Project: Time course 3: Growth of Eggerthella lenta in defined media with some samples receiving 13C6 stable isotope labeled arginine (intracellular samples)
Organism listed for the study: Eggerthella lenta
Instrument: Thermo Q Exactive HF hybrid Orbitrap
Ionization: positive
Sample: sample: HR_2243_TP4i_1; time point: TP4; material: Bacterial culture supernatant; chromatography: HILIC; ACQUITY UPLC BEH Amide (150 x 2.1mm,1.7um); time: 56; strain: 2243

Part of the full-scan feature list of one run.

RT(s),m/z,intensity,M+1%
472,148.0969,4.8e5,7
472,90.0551,4.0e5,-
472,198.1769,2.0e5,-
472,73.0762,1.8e5,-
472,183.1075,8.5e4,-
472,119.0856,6.4e4,-
472,159.1494,4.6e4,-
472,196.2221,4.6e4,-
472,133.0853,1.1e5,-
473,214.0348,2.4e5,-
473,92.0370,2.3e5,-
473,214.0637,1.3e5,-
473,215.1049,9.8e4,-
473,196.1522,5.6e4,-
473,158.0351,4.8e4,-
473,159.0266,4.7e4,-
473,220.1703,4.6e4,-
474,171.1856,1.6e5,-
474,214.0507,6.9e4,-
474,170.0963,6.7e4,-
474,198.1599,4.4e4,-
475,197.1681,9.6e4,-
475,77.0389,6.8e5,-
475,214.1467,3.0e5,-
475,95.0492,2.5e5,-
475,128.1072,5.4e4,-
476,120.0809,2.9e5,-
476,240.1293,7.2e4,-
476,262.1111,4.5e4,-
476,139.9881,4.2e4,-
477,201.9839,7.1e4,-
477,239.1061,5.0e4,-
477,200.0747,4.2e4,-
478,115.0868,6.3e5,-
479,101.1074,2.8e5,-
479,214.1458,2.8e5,13
479,60.0446,2.8e5,-
479,236.9065,4.2e4,-
480,100.1121,1.7e5,-
480,134.0602,1.2e5,-
480,231.1031,9.7e4,-
480,214.1307,6.0e4,-
480,214.0450,5.7e4,-
480,209.9461,5.4e4,-
480,92.0370,2.2e5,-
481,132.0770,2.4e5,-
481,198.1960,6.3e4,-
481,118.0692,5.5e4,-
481,196.2196,5.5e4,-
482,90.0551,7.3e5,7
482,189.1237,6.4e4,-
482,124.0758,4.4e4,-
482,115.0867,6.6e5,-
482,60.0446,2.8e5,-
482,223.1504,1.3e5,-
482,215.1050,8.6e4,-
482,211.9623,7.9e4,-
482,134.0190,7.3e4,-
482,139.0503,4.9e4,-
483,214.1090,3.1e5,-
483,214.1495,2.6e5,-
483,198.1769,2.5e5,-
483,214.0672,1.8e5,-
483,100.1122,1.7e5,-
483,462.1472,4.6e4,-
483,132.1044,5.2e4,-
484,102.1278,1.7e5,-
484,214.0570,1.2e5,-
485,77.0389,7.3e5,7
485,158.0240,1.3e5,-
486,198.1814,1.5e5,-
486,232.1145,4.3e4,-
487,142.0040,2.1e5,-
487,88.0758,1.9e5,-
487,196.1803,1.7e5,-
487,73.0761,1.5e5,-
487,214.0740,5.6e5,8
487,241.1005,3.7e5,13
487,198.1769,2.5e5,-
487,196.1552,1.0e5,-
487,197.1681,8.9e4,-
487,196.1191,6.0e4,-
487,103.9557,5.2e4,-
487,199.9754,5.1e4,-
487,159.0267,4.2e4,-
488,95.0492,2.3e5,10
488,314.8503,4.2e4,-
488,196.1801,1.8e5,-
488,61.0399,9.5e4,-
488,196.1878,5.3e4,-
489,214.1190,9.6e4,-
490,129.1024,3.7e5,6
490,102.1279,1.6e5,-
491,214.1122,1.6e5,-
491,214.9773,8.4e4,-
491,164.0296,5.7e5,4
491,293.1184,3.0e5,-
491,88.0758,2.0e5,-
491,129.0660,1.4e5,-
491,163.0537,5.4e4,-
